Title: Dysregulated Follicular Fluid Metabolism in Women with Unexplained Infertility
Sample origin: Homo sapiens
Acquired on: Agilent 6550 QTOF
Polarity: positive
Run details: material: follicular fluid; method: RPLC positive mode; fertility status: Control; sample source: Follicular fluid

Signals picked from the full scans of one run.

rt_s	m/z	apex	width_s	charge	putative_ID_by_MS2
59	127.0226	1.3e6	11	-
59	185.0639	1.1e6	11	1
59	128.0230	2.7e5	11	-
59	172.0559	2.1e5	11	-
62	142.9998	4.2e5	11	-
62	175.0348	2.8e5	11	1
62	129.9923	2.2e5	11	-
62	129.0203	1.9e5	14	-
62	201.0406	8.8e4	14	-
62	107.0423	6.1e4	14	-
62	188.0332	5.2e4	14	-
62	299.0417	5.0e4	20	-
62	143.9970	3.9e4	18	-
62	115.0065	3.1e4	25	-
62	233.0759	2.6e4	18	-
67	203.0504	1.1e6	13	-
67	365.1016	9.4e4	13	-
67	362.9223	6.0e4	13	-
67	202.0659	5.3e4	16	-
71	188.1730	8.0e4	11	1	C9H22N3O+
71	172.0922	3.1e4	11	-
74	114.0649	1.7e6	16	1
74	261.0848	2.4e5	12	1
74	136.0464	2.4e5	16	1
74	283.0668	2.0e5	16	1
74	150.1101	4.3e4	16	1
74	227.1223	3.6e4	16	1
74	132.0750	3.1e4	19	-
74	175.1163	3.1e4	19	-
74	191.0376	2.5e4	16	-
78	239.1029	1.9e5	21	1
78	132.1001	4.4e4	24	1
78	208.1516	4.0e4	28	1
78	158.0614	3.6e4	16	-
78	175.0877	2.7e4	16	-
78	210.0472	2.6e4	16	-
78	130.0484	2.2e4	27	-
83	120.0795	2.7e5	24	1	C8H10N+
83	166.0837	1.2e5	24	1
83	158.1516	8.1e4	28	1
83	188.0675	5.4e4	28	-
83	164.9183	5.1e4	13	-
83	293.2400	4.7e4	20	1
83	103.0530	3.3e4	24	1
83	146.0902	2.3e4	24	-
86	160.0948	8.9e4	16	1
86	139.0712	2.7e4	24	-
86	153.0636	2.6e4	21	-
91	162.1106	1.2e6	21	1	C7H16NO3+
91	130.0845	6.2e4	33	1
91	187.1048	5.0e4	16	-
91	142.9995	4.7e4	39	-
91	129.9920	2.9e4	45	-
91	102.0902	2.1e4	16	1
95	181.0700	7.6e5	32	1
95	113.1057	2.7e4	24	-
95	172.0942	2.7e4	20	-
95	135.0454	2.1e4	20	-
106	104.1059	1.9e6	29	1
112	118.0851	1.1e6	30	1
119	258.1070	1.5e5	19	1	C8H21NO6P+
127	138.0535	7.7e4	21	1
129	187.1415	5.8e4	25	1
131	146.1156	7.3e4	32	1
131	236.1459	4.1e4	19	1
131	114.0644	2.2e4	37	-
142	195.0854	1.1e6	42	1
142	153.0636	3.1e4	32	-
149	204.1205	1.2e6	31	1
156	217.1015	1.2e5	71	1
181	195.1122	3.4e4	32	-
183	197.1251	2.5e4	66	-
188	144.0998	3.6e5	25	1
193	102.0900	5.3e4	53	-
194	302.1922	3.0e4	104	1	C15H28NO5+
196	202.1776	2.8e6	53	1
217	247.1410	3.3e5	35	1	C14H19N2O2+
217	144.0784	5.0e4	35	1
217	146.0579	3.9e4	37	1
219	188.0680	3.6e5	35	1
219	118.0633	5.9e4	38	1
226	165.0634	8.2e4	38	1
240	118.0849	1.2e5	46	-
240	117.0891	3.7e4	432	-
240	218.1353	2.9e4	32	1
242	100.0744	2.6e5	32	1
242	171.1468	4.7e4	30	1
247	211.1410	4.6e4	45	1
250	231.1174	1.0e5	25	1
254	156.1000	4.8e6	16	1
254	110.0951	3.9e4	16	-
258	229.1519	2.8e5	28	1
263	245.0963	4.0e4	29	1
263	160.1310	3.4e4	20	1
266	261.1282	8.2e5	22	1
266	239.1459	2.2e5	22	1
266	346.2184	1.4e5	17	1	C17H32NO6+
266	227.1724	1.3e5	22	1
266	133.0843	3.0e4	22	-
266	284.2032	2.5e4	25	1
275	202.0618	4.8e4	20	1
275	194.1147	2.1e4	44	-
278	272.1824	1.2e5	21	1
278	245.1328	1.0e5	20	1
278	232.1514	6.1e4	24	1
278	208.1073	3.3e4	24	-
283	114.0900	1.6e6	27	1
283	259.1108	6.5e4	38	1
283	235.1771	6.1e4	23	1
286	158.1158	9.4e5	15	1
286	363.2125	2.1e5	32	1
286	338.1471	2.3e4	27	1
291	246.2034	3.4e5	37	1	C13H28NO3+
291	275.1432	1.7e5	18	-
291	446.2331	3.4e4	24	1
291	253.1610	2.7e4	19	1
291	184.1667	2.3e4	24	-
293	174.1461	3.9e4	22	-
297	126.0896	3.3e5	22	1
297	241.1515	9.4e4	18	1
297	207.1076	4.7e4	17	-
297	289.1223	4.5e4	22	1
297	246.1666	3.3e4	26	1
297	102.1262	2.9e4	22	-
297	259.1479	2.7e4	24	1
302	305.1539	9.2e5	14	1
302	185.1264	5.6e5	17	1
302	283.1720	4.2e5	14	1
302	279.0937	3.5e5	14	1
302	257.1120	1.9e5	14	1
302	300.1982	1.6e5	14	1
302	274.1380	8.8e4	14	-
302	125.1052	7.4e4	17	-
302	328.2289	7.3e4	14	1
302	302.1694	5.6e4	14	-
302	133.0843	5.3e4	18	-
302	302.1019	2.5e4	15	-
302	273.1270	2.5e4	26	-
302	143.1157	2.3e4	17	-
302	177.1096	2.2e4	14	-
304	236.1379	3.0e4	21	-
304	244.1873	2.5e4	22	1
308	316.2087	8.4e5	18	1
308	323.0426	1.7e5	18	1
308	289.1590	1.5e5	13	1
308	301.0607	9.7e4	18	1
308	217.1670	8.7e4	17	1
308	318.0869	6.4e4	18	1
308	314.1564	5.4e4	17	1
308	346.1180	4.1e4	18	1
308	267.1760	2.9e4	18	-
312	361.1961	3.8e4	24	1
312	195.1350	2.8e4	29	1
315	170.1156	9.2e5	15	1
315	130.1571	2.1e5	18	1
315	111.0425	1.2e5	422	-
315	255.1569	4.8e4	22	-
315	297.1868	2.7e4	18	-
319	416.2235	4.0e5	14	1	C20H34NO8+
319	221.1670	1.0e5	17	2
319	333.0998	2.6e4	46	-
319	388.2641	2.3e4	17	1
323	441.3272	8.1e4	17	1
323	303.1737	5.6e4	14	-
323	333.1480	2.4e4	17	-
326	323.1197	6.6e5	13	1
326	349.1797	6.2e5	16	1
326	344.2244	5.3e5	16	1
326	318.1644	4.1e5	13	1
326	327.1977	3.8e5	16	1
326	301.1379	3.7e5	13	1
326	346.1956	1.2e5	13	-
326	304.2080	8.9e4	17	1
326	317.1563	3.9e4	17	-
326	348.1923	3.5e4	13	-
326	346.1246	3.2e4	12	-
326	123.1149	2.5e4	40	-
326	149.0939	2.5e4	20	1
326	121.0994	2.1e4	23	-
329	367.0684	1.6e5	15	1
329	362.1128	1.3e5	15	1
329	372.2545	8.9e4	12	1
329	345.0863	8.1e4	15	1
329	102.0900	2.1e4	22	-
332	485.3535	9.1e5	15	1	C26H49N2O6+
332	243.1800	4.7e5	18	2
332	521.3297	4.2e5	15	1
332	278.2081	3.4e5	15	1
332	333.1841	8.0e4	18	-
332	302.1921	5.4e4	18	-
332	311.2011	3.7e4	12	-
332	392.1417	3.4e4	15	-
332	390.1434	3.4e4	15	-
335	238.0964	2.4e6	15	1
335	125.0137	4.6e5	15	1
335	207.0543	1.6e5	15	1	C12H12ClO+
335	220.0859	1.2e5	15	1
335	381.9996	7.7e4	16	1
335	179.0603	5.7e4	19	1	C11H12Cl+
335	624.2649	5.5e4	16	1
335	380.0015	3.5e4	16	-
335	128.0599	3.3e4	19	-
335	300.2127	3.3e4	19	1
335	386.9550	2.4e4	16	-
338	310.1971	8.8e4	18	-
338	198.1821	4.7e4	15	1
338	460.2483	3.3e4	18	1
338	195.0965	2.9e4	47	-
338	167.0679	2.4e4	41	-
338	342.1656	2.3e4	18	1
341	340.2557	5.0e5	12	1
341	362.2359	9.3e4	10	1
341	334.1742	8.4e4	15	1
341	347.2022	4.7e4	12	-
341	385.3124	4.7e4	12	1
341	358.2380	2.9e4	18	1
341	322.2445	2.8e4	12	-
345	248.2187	2.6e5	13	1
345	308.1818	1.3e5	18	1
345	106.0844	6.9e4	15	-
345	360.2336	4.0e4	18	-
345	331.2050	3.8e4	13	-
345	361.1791	2.3e4	15	-
347	286.2130	1.1e6	19	1
347	362.1901	6.6e5	12	1
347	367.1452	3.3e5	12	1
347	345.1636	2.2e5	12	1
347	404.2021	1.9e5	31	1	C22H30NO6+
347	428.2494	1.2e5	25	1
347	390.2206	9.1e4	12	-
347	336.1300	7.3e4	16	-
347	338.1268	4.5e4	16	-
347	218.1507	3.0e4	19	1
347	392.2183	2.9e4	12	-
347	390.1499	2.2e4	9	-
351	387.1761	1.1e6	31	1
351	388.2503	7.1e5	12	1
351	393.2054	4.5e5	12	1
351	105.0684	3.1e5	31	1
351	371.2235	2.7e5	12	-
351	406.1386	1.8e5	12	1
351	409.1574	1.4e5	31	1
351	416.2803	9.3e4	12	1
351	411.0943	8.6e4	12	1
351	389.1119	6.1e4	12	-
351	391.1103	6.1e4	12	-
351	585.3677	6.0e4	22	1
351	377.2096	4.1e4	15	1
351	372.2526	4.1e4	15	-
351	121.0630	3.6e4	37	1
351	311.1828	3.5e4	25	-
351	434.1692	2.6e4	15	1
351	293.1870	2.4e4	22	2
353	382.0768	2.1e5	15	1
353	380.0790	1.7e5	15	1
353	418.2173	8.5e4	31	1
353	218.2083	5.9e4	25	1
353	387.0315	4.7e4	15	-
353	385.0336	3.6e4	15	-
353	410.1073	3.5e4	15	-
353	267.1191	3.2e4	37	-
353	444.2438	3.1e4	25	1
357	432.2336	1.3e6	31	1	C24H34NO6+
357	130.1573	9.6e5	16	1
357	426.0259	2.2e5	13	1
357	294.1562	1.2e5	16	1
357	424.0276	9.8e4	13	1
357	430.9805	3.9e4	13	-
357	454.0560	3.6e4	16	-
360	391.2247	3.7e4	22	-
360	276.1558	3.6e4	25	1
360	402.2663	2.5e4	22	1
360	386.2690	2.3e4	16	-
363	430.2389	1.5e5	15	1
363	225.0877	7.8e4	25	1	C15H13O2+
363	312.2115	2.2e4	38	-
366	406.2159	5.5e5	12	1
366	288.2138	5.4e5	18	-
366	380.1556	2.3e5	15	1
366	411.1709	1.6e5	10	1
366	389.1887	1.3e5	10	1
366	434.2405	8.3e4	34	-
366	347.2167	6.7e4	34	1
366	265.1923	4.8e4	15	2
366	385.1104	3.2e4	15	-
366	302.2282	2.8e4	22	1
366	358.2533	2.6e4	22	1
366	387.1083	2.3e4	12	-
366	483.3001	2.2e4	18	1
369	437.2311	3.5e5	12	1
369	415.2489	2.2e5	12	-
369	450.1645	1.7e5	12	1
369	460.3057	9.7e4	12	1
369	529.3782	5.3e4	19	1
369	457.1177	4.6e4	16	-
369	455.1202	4.1e4	12	-
369	433.1377	4.0e4	9	1
369	421.2353	2.4e4	19	1
373	314.2291	5.4e5	24	1
373	426.1026	2.2e5	16	1
373	424.1044	1.6e5	16	1
373	389.2469	4.8e4	16	-
373	246.1453	4.1e4	16	-
373	431.0573	3.3e4	12	-
373	367.2636	2.8e4	16	-
373	429.0591	2.8e4	12	-
373	315.2006	2.3e4	15	2
373	454.1335	2.1e4	12	-
375	376.0968	2.2e5	25	1
375	246.2396	2.1e5	25	1
375	331.0394	1.7e5	28	1
375	353.0209	1.3e5	25	1
375	284.9979	1.0e5	28	1
375	470.0514	9.2e4	13	1
375	127.0368	8.0e4	28	1
375	112.1107	7.6e4	15	-
375	491.2513	4.7e4	21	1
375	318.1293	4.3e4	25	1
375	468.0530	4.0e4	13	-
375	283.1139	3.0e4	31	1
375	430.2947	2.3e4	15	1
375	435.2476	2.1e4	18	-
379	279.0903	8.9e5	21	1
379	158.1517	4.7e5	21	1
379	453.3383	3.3e5	15	1
379	475.3199	1.6e5	15	-
379	375.1789	4.5e4	24	-
379	425.1511	4.4e4	37	-
379	498.3950	4.3e4	13	1
379	448.2272	3.6e4	24	1
379	235.1298	2.8e4	21	1
379	273.1811	2.7e4	21	1
382	599.3839	2.5e5	19	1
382	300.1956	7.6e4	22	2
382	635.3592	4.9e4	18	1
384	450.2416	3.8e5	12	1
384	424.1814	1.9e5	12	-
384	426.1780	1.3e5	12	1
384	455.1966	7.7e4	12	1
384	328.2436	2.9e4	22	1
384	478.2721	2.9e4	12	1
384	271.0749	2.8e4	27	1
384	295.2009	2.8e4	34	-
388	331.2233	5.1e6	30	1
388	150.1024	5.5e5	18	1
388	476.3026	5.1e5	13	1
388	333.2354	2.4e5	24	1
388	481.2568	1.9e5	13	1
388	470.1283	1.7e5	15	1
388	468.1302	1.3e5	15	1
388	494.1902	1.2e5	13	1
388	459.2745	1.1e5	13	-
388	313.2121	1.0e5	30	-
388	353.2045	8.6e4	27	1
388	504.3315	6.5e4	13	1
388	376.2798	4.4e4	27	1
388	661.4385	4.3e4	22	1	C42H61O6+
388	271.2016	3.5e4	30	1
388	287.2277	2.9e4	13	-
388	340.2452	2.6e4	33	1
388	501.1436	2.5e4	13	-
388	499.1464	2.4e4	13	-
390	316.2447	5.1e5	21	-
390	325.2236	9.7e4	18	1
390	289.2128	9.7e4	21	1
390	384.7673	5.5e4	24	2
390	474.3204	2.3e4	19	-
394	228.2290	7.1e4	27	1
394	514.0766	4.0e4	15	1
394	123.0789	3.1e4	184	-
397	326.0809	3.9e4	22	1
397	255.1666	2.1e4	22	1
400	494.2668	2.4e5	12	1
400	468.2068	9.8e4	16	1
400	499.2220	4.2e4	12	-
400	184.1667	3.0e4	18	-
403	520.3274	4.0e5	13	1
403	288.1557	2.3e5	25	1
403	387.1873	1.5e5	32	1
403	525.2824	1.3e5	13	1
403	514.1541	1.1e5	15	1
403	512.1558	8.3e4	15	1
403	538.2158	7.0e4	13	1
403	503.3004	6.9e4	13	-
403	548.3570	4.6e4	15	1
403	230.2446	3.8e4	47	1
403	409.1613	2.4e4	50	-
406	274.2709	1.4e6	29	1
406	471.3010	7.6e4	25	1
406	566.4204	5.0e4	13	1
406	588.4019	3.7e4	12	1
410	460.2646	3.8e6	38	1
410	415.2071	3.2e6	34	1
410	119.0841	7.0e5	34	1	C9H11+
410	446.2486	1.8e5	38	1
410	342.2595	1.0e5	32	1
410	277.1762	5.7e4	28	-
410	135.0783	5.7e4	34	1
410	235.1657	4.4e4	32	1
410	430.3252	3.4e4	16	-
